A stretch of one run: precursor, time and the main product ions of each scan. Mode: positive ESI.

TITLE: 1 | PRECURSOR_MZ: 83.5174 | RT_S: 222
m/e	rel_int
56.0502	100
67.0547	13

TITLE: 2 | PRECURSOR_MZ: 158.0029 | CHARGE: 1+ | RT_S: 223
m/e	rel_int
125.0026	100
97.0079	68
106.9922	55
78.9975	25
148.0184	9
130.0080	9
56.9655	5

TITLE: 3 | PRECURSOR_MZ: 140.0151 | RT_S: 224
m/e	rel_int
74.0969	100
56.9655	20
116.9653	13
114.0890	9
116.9725	6
80.9455	5

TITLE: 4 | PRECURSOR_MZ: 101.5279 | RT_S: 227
m/e	rel_int
56.9655	100
79.0183	53
70.0131	17
88.0235	17

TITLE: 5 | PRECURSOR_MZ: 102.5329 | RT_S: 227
m/e	rel_int
56.9655	100
79.0184	43
88.0236	21
70.0131	10

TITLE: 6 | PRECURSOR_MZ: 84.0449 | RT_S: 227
m/e	rel_int
84.0448	100
56.0502	23

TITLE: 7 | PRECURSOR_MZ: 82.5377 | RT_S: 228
m/e	rel_int
71.0298	100
56.9655	71
55.0549	23
56.0501	17

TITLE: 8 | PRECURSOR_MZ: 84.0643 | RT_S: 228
m/e	rel_int
56.0502	100

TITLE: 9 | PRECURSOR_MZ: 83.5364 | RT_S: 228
m/e	rel_int
56.0503	100
60.9584	15
63.0048	13

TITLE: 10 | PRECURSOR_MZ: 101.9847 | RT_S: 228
m/e	rel_int
56.9655	100
79.0184	52
88.0235	25
70.0131	12

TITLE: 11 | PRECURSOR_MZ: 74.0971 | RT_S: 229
m/e	rel_int
74.0970	100
56.0502	33
57.0342	13
57.0707	1

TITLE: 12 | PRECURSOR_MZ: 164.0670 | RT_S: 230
m/e	rel_int
100.0247	100
141.0246	36
118.0349	23
82.0143	18
123.0406	14
140.9819	10

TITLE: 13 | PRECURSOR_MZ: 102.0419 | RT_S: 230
m/e	rel_int
56.9655	100
79.0184	46
88.0236	26
70.0131	13

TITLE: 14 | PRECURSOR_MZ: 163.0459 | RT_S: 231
m/e	rel_int
140.0297	100
163.0457	51
139.9821	43
116.9662	27
80.9456	16
122.0191	8
138.0341	7
84.9601	5
98.9562	5

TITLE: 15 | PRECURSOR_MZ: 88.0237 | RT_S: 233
m/e	rel_int
70.0657	100
71.0135	37
60.0450	19
71.0860	8

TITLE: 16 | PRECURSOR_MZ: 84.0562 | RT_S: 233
m/e	rel_int
84.0559	100
56.0502	81

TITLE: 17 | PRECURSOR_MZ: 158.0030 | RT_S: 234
m/e	rel_int
125.0025	100
97.0079	71
106.9921	57
78.9975	24
148.0184	11
130.0080	8
56.9655	5
120.0237	4

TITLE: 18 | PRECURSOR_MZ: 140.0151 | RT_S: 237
m/e	rel_int
74.0969	100
56.9654	25
116.9655	15
114.0891	8
116.9727	5

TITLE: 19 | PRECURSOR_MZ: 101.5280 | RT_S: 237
m/e	rel_int
56.9655	100
79.0183	55
70.0131	18
88.0235	17

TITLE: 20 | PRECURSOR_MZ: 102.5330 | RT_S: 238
m/e	rel_int
56.9655	100
79.0184	38
88.0235	22
70.0131	10

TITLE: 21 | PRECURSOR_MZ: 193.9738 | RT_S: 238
m/e	rel_int
135.0440	100
58.0658	28
107.0494	17

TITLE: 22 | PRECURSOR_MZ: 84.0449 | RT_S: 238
m/e	rel_int
84.0448	100
56.0502	20
73.0311	1

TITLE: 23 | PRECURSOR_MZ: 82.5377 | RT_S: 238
m/e	rel_int
56.9655	100
71.0298	78
80.0353	21
62.0241	19
56.0502	17

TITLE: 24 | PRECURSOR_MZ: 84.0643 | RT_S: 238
m/e	rel_int
56.0502	100

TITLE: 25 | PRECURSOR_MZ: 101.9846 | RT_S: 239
m/e	rel_int
56.9655	100
79.0184	55
88.0236	23
70.0132	12

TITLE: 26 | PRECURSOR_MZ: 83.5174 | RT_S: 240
m/e	rel_int
56.0501	100
70.8150	87
51.3415	19
75.7278	18
68.1079	18
74.4765	17

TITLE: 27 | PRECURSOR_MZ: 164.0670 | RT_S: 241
m/e	rel_int
100.0247	100
141.0247	39
118.0350	26
123.0404	18
82.0142	15
140.9822	10
140.0294	8
141.0336	5
141.0513	4

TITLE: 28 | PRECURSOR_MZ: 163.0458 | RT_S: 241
m/e	rel_int
140.0297	100
163.0458	50
139.9821	37
116.9662	20
80.9455	12
138.0340	7
122.0193	7
84.9602	6

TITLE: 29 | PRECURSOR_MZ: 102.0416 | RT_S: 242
m/e	rel_int
56.9655	100
79.0184	52
88.0236	29
70.0132	15

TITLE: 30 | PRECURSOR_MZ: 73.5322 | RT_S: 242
m/e	rel_int
56.0502	100
57.0343	41
71.0297	13
57.0708	10
59.8262	8
67.8469	7

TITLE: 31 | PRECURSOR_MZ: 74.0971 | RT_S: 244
m/e	rel_int
74.0970	100
56.0502	34
57.0342	13
57.0706	2

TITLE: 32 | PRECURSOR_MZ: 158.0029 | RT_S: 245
m/e	rel_int
125.0026	100
97.0080	65
106.9922	54
78.9975	23
148.0185	12
130.0078	12
120.0237	7
56.9656	5

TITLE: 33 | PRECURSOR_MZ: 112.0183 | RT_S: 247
m/e	rel_int
77.0133	100
89.0022	98
98.0076	70
56.9655	66
68.0081	44
86.0185	35
61.0403	25
77.0173	14
70.0659	7
70.9423	7
72.0659	5

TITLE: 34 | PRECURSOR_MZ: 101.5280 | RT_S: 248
m/e	rel_int
56.9655	100
79.0184	54
88.0235	18
70.0131	17

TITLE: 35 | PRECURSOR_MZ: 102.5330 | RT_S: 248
m/e	rel_int
56.9655	100
79.0184	47
88.0236	21
70.0132	11

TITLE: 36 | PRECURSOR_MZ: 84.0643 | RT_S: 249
m/e	rel_int
56.0502	100
67.0548	6

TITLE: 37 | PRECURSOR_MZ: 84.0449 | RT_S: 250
m/e	rel_int
84.0448	100
56.0502	20

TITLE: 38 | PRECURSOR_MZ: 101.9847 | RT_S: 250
m/e	rel_int
56.9655	100
79.0184	52
88.0235	24
70.0131	13

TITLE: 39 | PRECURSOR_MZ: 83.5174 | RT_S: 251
m/e	rel_int
56.0502	100
70.9578	97
73.9197	26
72.8965	22

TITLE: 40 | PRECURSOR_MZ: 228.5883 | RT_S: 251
m/e	rel_int
208.0748	100
135.0804	37
180.0618	37
171.0564	31
56.9655	28
217.0800	17
107.0494	13
131.0015	13
199.0698	13
193.0698	11
165.0566	11
184.0644	11
112.9911	8
225.0426	7
174.0618	7
149.0118	6
161.0542	5
152.0490	5
191.1066	5
169.0168	5
187.0276	4
153.0384	4

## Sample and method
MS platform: Q Exactive Plus
Study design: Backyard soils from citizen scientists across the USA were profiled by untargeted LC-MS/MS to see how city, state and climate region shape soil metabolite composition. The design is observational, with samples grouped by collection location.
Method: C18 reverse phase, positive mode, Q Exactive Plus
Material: backyard soil
State: MO
Setting: city: Blue Springs
Extract: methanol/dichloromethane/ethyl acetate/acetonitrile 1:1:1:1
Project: Universtiy of Oklahoma USA soils 2019
